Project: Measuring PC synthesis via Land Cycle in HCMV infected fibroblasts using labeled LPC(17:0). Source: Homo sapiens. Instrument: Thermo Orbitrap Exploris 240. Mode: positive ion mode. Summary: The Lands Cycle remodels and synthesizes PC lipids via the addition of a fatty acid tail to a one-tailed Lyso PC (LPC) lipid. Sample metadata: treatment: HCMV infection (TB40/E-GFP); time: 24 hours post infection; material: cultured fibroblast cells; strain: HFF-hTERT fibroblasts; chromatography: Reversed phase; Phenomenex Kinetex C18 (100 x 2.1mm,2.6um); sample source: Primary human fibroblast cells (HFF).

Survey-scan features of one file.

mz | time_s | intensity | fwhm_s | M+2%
239.237 | 311 | 3.6e5 | 7 | -
357.281 | 311 | 2.8e5 | 7 | -
268.264 | 311 | 1.1e5 | 8 | -
505.206 | 311 | 7.9e4 | 8 | -
397.273 | 312 | 2.2e5 | 7 | -
397.331 | 312 | 2.1e5 | 11 | -
536.400 | 312 | 2.0e5 | 13 | -
422.273 | 312 | 1.2e5 | 7 | -
686.573 | 312 | 1.2e5 | 5 | -
416.354 | 312 | 1.1e5 | 7 | -
691.528 | 312 | 9.5e4 | 5 | -
752.508 | 312 | 7.7e4 | 6 | -
634.538 | 312 | 6.6e4 | 5 | -
374.307 | 313 | 8.1e5 | 8 | -
683.543 | 313 | 6.9e5 | 6 | -
257.248 | 313 | 4.8e5 | 8 | -
680.450 | 313 | 4.0e5 | 11 | -
682.466 | 313 | 3.0e5 | 11 | 13
704.486 | 313 | 2.8e5 | 9 | -
458.401 | 313 | 2.4e5 | 7 | -
380.266 | 313 | 1.6e5 | 7 | -
388.323 | 313 | 1.6e5 | 6 | -
642.515 | 313 | 1.5e5 | 5 | -
421.309 | 313 | 1.3e5 | 8 | -
713.512 | 313 | 9.8e4 | 6 | -
340.394 | 313 | 9.4e4 | 6 | -
483.224 | 313 | 9.2e4 | 7 | -
341.269 | 313 | 9.2e4 | 11 | -
551.389 | 313 | 9.0e4 | 14 | -
421.254 | 313 | 8.7e4 | 8 | -
537.535 | 313 | 8.5e4 | 6 | -
433.408 | 313 | 7.0e4 | 6 | -
400.248 | 313 | 1.2e5 | 8 | -
702.470 | 313 | 7.4e4 | 13 | -
622.516 | 313 | 7.0e4 | 23 | -
304.261 | 315 | 2.7e5 | 8 | -
314.305 | 315 | 4.6e5 | 8 | -
582.202 | 316 | 7.9e5 | 6 | 29
550.387 | 316 | 2.2e5 | 14 | -
598.489 | 316 | 1.3e5 | 6 | -
703.539 | 316 | 7.6e4 | 12 | -
534.356 | 316 | 6.6e4 | 6 | -
708.481 | 317 | 2.9e5 | 10 | -
343.169 | 317 | 2.0e5 | 10 | -
706.466 | 318 | 2.2e5 | 8 | -
554.463 | 318 | 1.3e5 | 6 | -
303.289 | 318 | 1.2e5 | 6 | -
374.290 | 318 | 9.7e4 | 6 | -
747.534 | 318 | 7.2e4 | 4 | -
445.120 | 318 | 6.9e4 | 8 | -
339.289 | 318 | 2.0e5 | 7 | -
440.410 | 318 | 1.1e5 | 9 | -
379.282 | 319 | 4.9e5 | 7 | -
718.464 | 319 | 8.4e4 | 8 | -
357.300 | 320 | 3.3e5 | 7 | -
415.144 | 320 | 1.6e5 | 8 | -
725.521 | 320 | 1.1e5 | 5 | -
703.508 | 320 | 1.5e5 | 4 | -
664.455 | 321 | 5.8e5 | 8 | -
678.471 | 321 | 4.2e5 | 15 | -
270.279 | 321 | 3.3e5 | 7 | -
303.232 | 321 | 9.5e4 | 6 | -
413.324 | 321 | 7.5e5 | 6 | -
391.342 | 321 | 3.2e5 | 6 | -
265.253 | 321 | 2.6e5 | 15 | -
681.495 | 321 | 1.9e5 | 4 | -
533.280 | 321 | 1.1e5 | 6 | -
408.368 | 321 | 1.0e5 | 6 | -
492.462 | 321 | 9.6e4 | 6 | -
510.437 | 321 | 9.0e4 | 6 | -
538.387 | 322 | 2.6e5 | 7 | -
247.242 | 322 | 7.8e4 | 14 | -
496.340 | 322 | 7.6e4 | 7 | -
543.418 | 323 | 5.3e5 | 8 | 6
659.482 | 323 | 1.9e5 | 5 | -
466.329 | 323 | 1.4e5 | 7 | -
297.279 | 323 | 1.4e5 | 6 | -
439.320 | 323 | 9.8e4 | 8 | -
699.496 | 323 | 6.8e4 | 7 | -
690.471 | 324 | 3.2e5 | 13 | -
637.469 | 325 | 2.2e5 | 4 | -
383.314 | 325 | 7.9e4 | 6 | -
744.479 | 325 | 7.1e4 | 9 | -
722.497 | 325 | 8.8e5 | 7 | -
560.371 | 325 | 6.7e4 | 6 | -
510.392 | 326 | 9.5e4 | 8 | -
367.282 | 326 | 3.9e5 | 6 | -
327.289 | 326 | 2.6e5 | 6 | -
615.455 | 326 | 2.2e5 | 4 | -
345.300 | 326 | 2.0e5 | 6 | -
325.211 | 326 | 9.1e4 | 7 | -
520.359 | 326 | 7.8e4 | 8 | -
593.442 | 327 | 2.1e5 | 5 | -
369.347 | 327 | 1.3e5 | 6 | -
419.237 | 328 | 3.0e5 | 6 | 7
439.339 | 328 | 1.5e5 | 6 | 37
328.321 | 329 | 3.7e5 | 6 | -
571.429 | 329 | 2.2e5 | 5 | -
415.342 | 330 | 4.6e5 | 5 | -
398.363 | 330 | 2.5e5 | 16 | -
